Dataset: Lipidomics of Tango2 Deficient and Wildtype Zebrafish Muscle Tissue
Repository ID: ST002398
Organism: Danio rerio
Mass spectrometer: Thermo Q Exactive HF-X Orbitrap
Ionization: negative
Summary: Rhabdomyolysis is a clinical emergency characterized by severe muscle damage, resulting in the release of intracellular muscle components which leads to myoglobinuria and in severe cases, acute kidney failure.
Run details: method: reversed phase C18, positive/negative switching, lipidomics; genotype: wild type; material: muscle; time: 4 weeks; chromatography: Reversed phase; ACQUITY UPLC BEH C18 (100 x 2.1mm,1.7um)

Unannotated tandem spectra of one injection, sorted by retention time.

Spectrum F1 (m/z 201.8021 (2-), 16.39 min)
{159.8933, 385} {164.8357, 999} {166.8327, 302} {201.8019, 811} {219.8457, 33}

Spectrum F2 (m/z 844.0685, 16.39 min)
{99.9221, 184} {120.1475, 202} {203.2569, 212} {219.0105, 999} {402.7430, 215} {412.4026, 251} {715.7314, 241}

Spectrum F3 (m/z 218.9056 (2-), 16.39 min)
{60.5795, 109} {99.9253, 88} {129.8668, 143} {132.9900, 152} {142.8977, 90} {143.8979, 101} {157.8855, 121} {158.8927, 248} {159.8938, 86} {160.8417, 999} {170.9878, 378} {172.8838, 88} {174.9898, 760} {175.0370, 218} {178.9933, 396} {179.0100, 87} {186.8870, 91} {190.9919, 244} {198.9803, 336} {199.0002, 436} {201.8345, 144} {202.8869, 86}

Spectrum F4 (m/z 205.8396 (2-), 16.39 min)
{125.8724, 999} {157.8625, 245} {160.8416, 293} {161.8495, 266} {162.8931, 47} {164.8952, 45} {205.8404, 37}

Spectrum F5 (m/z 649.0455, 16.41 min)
{72.8950, 10} {184.2249, 12} {213.0145, 26} {347.0131, 24} {367.0197, 12} {387.0214, 14} {435.0228, 177} {436.0300, 12} {521.0234, 19} {536.0111, 12} {580.0479, 22} {629.0422, 36} {649.0462, 999}

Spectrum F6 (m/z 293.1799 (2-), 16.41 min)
{96.9592, 517} {193.1595, 19} {217.4777, 22} {217.5090, 32} {242.9870, 16} {250.9415, 22} {252.9893, 37} {272.9959, 47} {293.1799, 999} {301.7091, 19}

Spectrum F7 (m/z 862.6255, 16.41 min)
{60.9398, 660} {73.9011, 276} {103.9797, 304} {213.0150, 999} {257.1228, 272} {301.7093, 690} {347.0165, 354} {435.0198, 377} {702.2468, 521} {741.7839, 367} {825.7209, 306}

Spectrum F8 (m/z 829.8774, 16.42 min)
{174.9675, 98} {215.9433, 999} {265.1404, 98} {348.7857, 100} {475.7833, 142} {806.8200, 108} {829.8673, 261}

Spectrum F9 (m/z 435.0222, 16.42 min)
{215.9265, 37} {215.9512, 7} {307.0013, 6} {327.0053, 28} {347.0124, 23} {367.0180, 9} {374.9873, 9} {395.0023, 14} {415.0210, 27} {435.0232, 999}

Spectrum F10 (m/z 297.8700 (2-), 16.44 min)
{125.8727, 32} {134.8944, 39} {219.2997, 32} {219.8455, 481} {228.9035, 47} {242.9195, 41} {246.8694, 193} {260.8849, 279} {261.8930, 999}

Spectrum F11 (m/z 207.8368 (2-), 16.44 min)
{125.8725, 524} {127.8695, 999} {157.8626, 140} {159.8596, 257} {161.8853, 52} {162.8387, 416} {163.8465, 415} {207.8384, 44}

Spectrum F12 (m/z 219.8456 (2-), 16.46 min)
{60.7810, 9} {129.8665, 27} {143.8984, 14} {158.8853, 15} {159.8940, 26} {160.8416, 240} {184.8762, 8} {187.8885, 10} {201.8339, 17} {202.8866, 20} {215.7632, 28} {215.7898, 14} {219.8455, 999}

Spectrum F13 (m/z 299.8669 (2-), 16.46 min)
{60.9389, 34} {60.9421, 41} {68.9949, 71} {112.9848, 217} {187.9419, 54} {219.8455, 191} {221.8423, 466} {228.9046, 37} {246.8687, 93} {248.8661, 199} {260.8856, 131} {261.8929, 458} {262.8820, 295} {263.8900, 999} {299.8658, 51}

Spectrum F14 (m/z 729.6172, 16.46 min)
{60.9359, 999} {60.9389, 805} {87.9339, 503} {154.1528, 556} {205.9758, 564} {250.8547, 584} {360.0638, 575} {679.6107, 599} {701.2256, 778}

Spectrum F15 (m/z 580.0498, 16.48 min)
{218.7471, 21} {218.7724, 15} {301.7035, 8} {347.0309, 13} {360.2477, 7} {367.0354, 81} {491.0475, 17} {559.0398, 12} {560.0395, 12} {580.0502, 999}

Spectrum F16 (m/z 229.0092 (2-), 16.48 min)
{60.5875, 12} {80.9158, 290} {92.9948, 24} {97.8644, 11} {99.9249, 78} {100.9250, 88} {125.8722, 61} {142.9918, 14} {157.8624, 19} {161.0001, 13} {178.9906, 10} {180.9899, 11} {181.0072, 14} {184.9796, 10} {185.0586, 15} {188.9965, 29} {204.8841, 29} {209.0036, 46} {219.1167, 30} {229.0100, 999} {246.8083, 16} {246.9320, 17}

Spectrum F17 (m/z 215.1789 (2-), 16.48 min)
{60.5865, 31} {122.8932, 43} {125.8725, 999} {126.8801, 92} {128.9948, 84} {153.1276, 38} {157.8625, 300} {159.0426, 66} {166.9926, 155} {167.0081, 36} {170.8704, 36} {182.8597, 228} {194.9872, 266} {195.0073, 76} {219.1047, 76}

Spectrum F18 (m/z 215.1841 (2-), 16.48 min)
{60.5859, 41} {115.9193, 38} {116.9950, 50} {122.8935, 34} {125.8724, 999} {126.8806, 78} {128.9949, 57} {153.1281, 59} {157.8624, 251} {159.0421, 45} {166.9924, 152} {170.8700, 43} {170.9438, 35} {175.0009, 32} {182.8592, 259} {194.9874, 270} {195.0062, 58} {197.1177, 34} {219.1051, 135}

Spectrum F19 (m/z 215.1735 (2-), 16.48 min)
{60.5853, 38} {122.8937, 34} {125.8724, 999} {126.8804, 62} {127.8695, 34} {128.9945, 44} {157.8624, 265} {159.0426, 44} {166.9923, 119} {170.8705, 36} {171.1011, 34} {182.8593, 237} {194.9876, 234} {195.0065, 35} {219.0798, 43} {219.1051, 51}

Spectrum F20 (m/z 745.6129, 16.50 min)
{52.7995, 79} {60.8673, 191} {60.8704, 95} {80.4968, 98} {90.2375, 72} {102.9663, 74} {153.1685, 79} {215.2595, 202} {215.2853, 999} {301.6558, 177}

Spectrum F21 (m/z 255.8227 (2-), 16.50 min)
{219.8454, 999}

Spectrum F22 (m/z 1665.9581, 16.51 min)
{137.3871, 306} {219.4405, 494} {219.4663, 999} {275.8586, 303} {373.5893, 307} {1291.5658, 335} {1505.9836, 361}

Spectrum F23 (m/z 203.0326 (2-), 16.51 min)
{99.9248, 49} {123.8768, 37} {159.0422, 999} {160.8922, 679} {161.8935, 180} {165.8365, 37} {166.8328, 113} {203.0322, 336}

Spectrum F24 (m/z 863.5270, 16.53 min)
{60.9411, 999} {180.0248, 321} {213.0141, 747} {218.2008, 324} {379.4407, 343} {810.5193, 359}

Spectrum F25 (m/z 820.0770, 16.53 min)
{60.9404, 472} {67.0372, 158} {110.0450, 152} {114.0066, 141} {384.2301, 151} {701.9034, 304} {820.0740, 999}

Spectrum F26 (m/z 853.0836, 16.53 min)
{60.9448, 325} {60.9478, 336} {169.9850, 150} {213.0142, 289} {263.9775, 150} {301.7134, 431} {708.8883, 356} {709.0077, 210} {785.7843, 175} {853.0897, 999}

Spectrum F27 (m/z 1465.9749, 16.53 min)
{113.5189, 447} {708.9825, 999} {709.1174, 910}

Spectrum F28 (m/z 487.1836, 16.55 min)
{60.9455, 63} {73.0397, 723} {85.0399, 90} {173.0584, 108} {187.9400, 43} {215.0348, 50} {215.0592, 429} {259.1068, 999} {301.1203, 47} {426.9926, 43} {487.1835, 569}

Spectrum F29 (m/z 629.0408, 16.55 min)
{50.9366, 13} {210.7923, 15} {219.0892, 55} {276.7807, 15} {347.0187, 15} {629.0395, 999}

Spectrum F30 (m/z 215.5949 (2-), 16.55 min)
{125.8724, 999} {126.8801, 81} {157.8625, 254} {166.9919, 69} {170.8704, 41} {182.8588, 67} {194.9874, 101} {219.0917, 49}

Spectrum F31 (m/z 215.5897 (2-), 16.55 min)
{125.8724, 999} {126.8801, 76} {128.9951, 44} {157.8624, 234} {159.0426, 39} {166.9919, 76} {170.8703, 31} {182.8589, 72} {194.9880, 117} {195.0054, 32} {218.9172, 53} {218.9430, 36}

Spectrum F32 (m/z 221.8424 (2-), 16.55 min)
{99.9249, 10} {118.8989, 22} {121.0287, 23} {145.8979, 12} {154.9918, 13} {160.8854, 11} {161.8935, 19} {162.8386, 323} {176.8366, 49} {176.9045, 17} {177.0339, 13} {203.8321, 26} {204.8839, 10} {218.9187, 28} {221.8425, 999}

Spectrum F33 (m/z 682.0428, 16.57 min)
{60.9400, 88} {92.9949, 40} {143.0108, 189} {189.1026, 31} {213.0144, 399} {229.0070, 40} {239.0120, 46} {240.8430, 36} {259.3185, 30} {274.8946, 39} {354.7732, 31} {453.0340, 999} {650.0553, 69} {682.0441, 540}

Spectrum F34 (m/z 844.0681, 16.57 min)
{96.9290, 759} {313.2535, 819} {722.3915, 886} {844.0673, 999}

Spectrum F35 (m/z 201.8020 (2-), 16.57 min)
{159.8933, 378} {164.8357, 999} {166.8327, 305} {201.8019, 879}

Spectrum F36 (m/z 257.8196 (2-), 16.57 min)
{219.8455, 461} {221.8425, 999} {257.8190, 31}

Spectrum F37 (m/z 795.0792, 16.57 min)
{60.9381, 887} {151.8888, 340} {213.0141, 353} {580.4828, 376} {702.1149, 519} {795.0840, 999}

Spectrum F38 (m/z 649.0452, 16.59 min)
{56.9115, 10} {213.0143, 42} {327.0077, 22} {347.0121, 23} {367.0190, 18} {387.0229, 15} {434.0279, 17} {435.0237, 205} {521.0206, 19} {580.0439, 18} {629.0372, 36} {649.0459, 999}

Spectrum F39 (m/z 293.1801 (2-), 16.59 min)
{60.5886, 17} {92.9947, 19} {96.9592, 493} {193.1589, 15} {218.9995, 44} {233.0032, 17} {242.9849, 20} {250.9430, 18} {252.9902, 38} {273.0001, 53} {293.1798, 999}

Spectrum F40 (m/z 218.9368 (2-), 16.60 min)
{60.7599, 110} {61.9874, 72} {129.8670, 97} {132.9902, 101} {142.8979, 141} {143.8979, 53} {154.9923, 91} {157.8852, 101} {158.8924, 127} {159.8937, 132} {160.8418, 999} {170.9874, 168} {174.9895, 465} {175.0371, 59} {178.9925, 208} {184.8772, 52} {190.9929, 153} {198.9827, 299} {198.9984, 289} {201.8356, 158} {215.9363, 308} {215.9629, 126}

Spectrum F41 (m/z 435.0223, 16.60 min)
{60.9405, 11} {60.9438, 5} {161.8121, 6} {162.8382, 6} {176.8867, 5} {215.8789, 6} {215.9057, 12} {215.9396, 31} {215.9705, 10} {286.1894, 5} {307.0008, 5} {327.0053, 23} {347.0119, 29} {354.9837, 9} {374.9900, 12} {395.0040, 11} {415.0193, 26} {435.0232, 999}

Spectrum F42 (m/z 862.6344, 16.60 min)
{60.9360, 802} {213.0156, 999} {265.9308, 433} {524.7053, 479} {701.8578, 805} {748.7574, 366}

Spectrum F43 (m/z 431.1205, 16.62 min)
{57.0085, 35} {125.0961, 45} {143.0500, 39} {160.8423, 46} {162.8399, 33} {171.0558, 78} {173.0580, 357} {187.0974, 36} {199.0376, 597} {211.0688, 31} {219.1017, 122} {231.0116, 60} {231.0751, 999} {342.9815, 31} {362.9909, 31} {370.9885, 36} {390.9919, 90} {411.0026, 113}

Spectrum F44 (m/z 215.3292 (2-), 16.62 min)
{122.8936, 38} {125.8725, 999} {126.8807, 51} {127.8695, 31} {128.9956, 49} {153.1278, 41} {157.8625, 258} {159.0425, 46} {166.9921, 110} {170.8708, 49} {182.8592, 189} {194.9876, 172} {195.0062, 40} {197.1187, 31} {219.0927, 31} {219.1187, 47}

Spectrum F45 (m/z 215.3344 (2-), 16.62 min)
{116.9948, 32} {125.8725, 999} {126.8799, 58} {127.8701, 41} {128.9951, 51} {153.1278, 66} {157.8624, 261} {159.0417, 80} {166.9926, 140} {170.8700, 50} {171.1022, 35} {182.8597, 217} {194.9875, 228} {195.0054, 35} {219.0995, 53}

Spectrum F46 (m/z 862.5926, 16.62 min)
{60.9355, 615} {60.9387, 684} {213.0146, 999} {613.4721, 425} {702.3442, 935}

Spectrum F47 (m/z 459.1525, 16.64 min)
{218.9872, 66} {222.8512, 32} {245.0910, 999} {459.1526, 258}

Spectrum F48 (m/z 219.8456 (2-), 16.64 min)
{60.8499, 9} {125.8723, 9} {129.8663, 24} {143.8981, 8} {158.8851, 12} {159.8942, 22} {160.8415, 197} {184.8761, 14} {187.8885, 8} {201.8346, 25} {201.8783, 10} {202.8865, 11} {215.3486, 50} {219.8454, 999}

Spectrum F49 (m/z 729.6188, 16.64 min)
{59.5289, 473} {60.9440, 989} {69.3189, 487} {97.3308, 412} {99.4517, 475} {254.7707, 473} {705.3844, 999}

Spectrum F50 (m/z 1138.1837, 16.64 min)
{414.7756, 132} {705.4122, 269} {728.9606, 137} {1138.1851, 999}

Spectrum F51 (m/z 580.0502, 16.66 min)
{58.8993, 6} {367.0360, 76} {491.0446, 14} {511.0461, 7} {559.0379, 19} {560.0444, 18} {580.0504, 999}

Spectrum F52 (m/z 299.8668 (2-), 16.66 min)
{68.9949, 55} {99.9254, 32} {112.9847, 178} {187.9423, 39} {219.8454, 200} {221.8426, 410} {228.9033, 35} {230.9012, 36} {242.9200, 36} {246.8696, 104} {248.8664, 196} {260.8854, 158} {261.8929, 444} {262.8821, 305} {263.8900, 999} {299.8677, 51}

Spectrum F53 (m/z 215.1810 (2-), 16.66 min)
{116.9952, 35} {122.8937, 30} {125.8724, 999} {126.8806, 83} {128.9951, 70} {153.1285, 60} {157.8625, 270} {159.0425, 42} {166.9923, 116} {182.8594, 239} {194.9877, 249} {195.0065, 43} {219.1023, 64} {219.1283, 34}

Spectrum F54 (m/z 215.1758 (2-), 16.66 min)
{61.9872, 30} {116.9947, 38} {120.4024, 30} {125.8724, 999} {126.8805, 60} {128.9950, 57} {153.1273, 32} {157.8626, 282} {159.0424, 52} {166.9916, 141} {182.8589, 205} {194.9874, 256} {195.0062, 56} {197.1173, 46} {219.0880, 51} {219.1114, 116}

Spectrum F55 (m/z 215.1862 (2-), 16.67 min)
{122.8934, 34} {125.8724, 999} {126.8801, 71} {128.9952, 81} {153.1281, 42} {157.8628, 267} {159.0426, 40} {166.9925, 135} {170.8707, 37} {171.1021, 31} {182.8596, 278} {194.9872, 245} {195.0063, 58} {197.1187, 45} {219.0939, 95}

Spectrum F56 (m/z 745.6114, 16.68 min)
{57.6075, 158} {60.6491, 323} {95.2868, 242} {127.7573, 170} {217.4203, 399} {217.4460, 999} {248.3396, 197} {281.2499, 222} {434.2110, 182}

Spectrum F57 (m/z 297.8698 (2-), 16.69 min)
{60.8670, 33} {125.8721, 32} {215.2568, 32} {215.2826, 141} {219.8454, 415} {228.9037, 41} {242.9198, 44} {246.8689, 214} {260.8853, 288} {261.8929, 999}

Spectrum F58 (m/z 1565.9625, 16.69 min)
{137.3322, 445} {523.7313, 372} {601.3810, 408} {712.1859, 999}

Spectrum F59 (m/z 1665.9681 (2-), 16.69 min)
{712.3245, 999}

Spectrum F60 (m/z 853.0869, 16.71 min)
{60.9395, 420} {190.1289, 170} {510.2923, 162} {554.3400, 180} {651.0332, 167} {701.8397, 195} {739.8919, 195} {853.0864, 999}

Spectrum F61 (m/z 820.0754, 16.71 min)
{60.0922, 128} {60.9376, 402} {86.0294, 140} {122.9796, 165} {206.1665, 136} {288.7302, 134} {370.2964, 142} {659.5681, 184} {702.1039, 176} {820.0769, 999}

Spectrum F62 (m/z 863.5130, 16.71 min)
{149.9276, 208} {172.9286, 231} {213.0139, 697} {218.0523, 999} {435.0220, 443}

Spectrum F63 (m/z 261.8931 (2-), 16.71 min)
{60.6199, 38} {99.9249, 127} {153.8680, 113} {160.8416, 918} {162.8381, 58} {184.8762, 52} {202.8869, 59} {210.8918, 101} {218.0340, 106} {219.8455, 999} {220.8537, 75} {223.8394, 210} {224.9079, 70} {225.7987, 133} {225.8358, 47} {228.9023, 181} {242.9186, 203} {243.8094, 135} {246.8693, 383} {261.8929, 536}
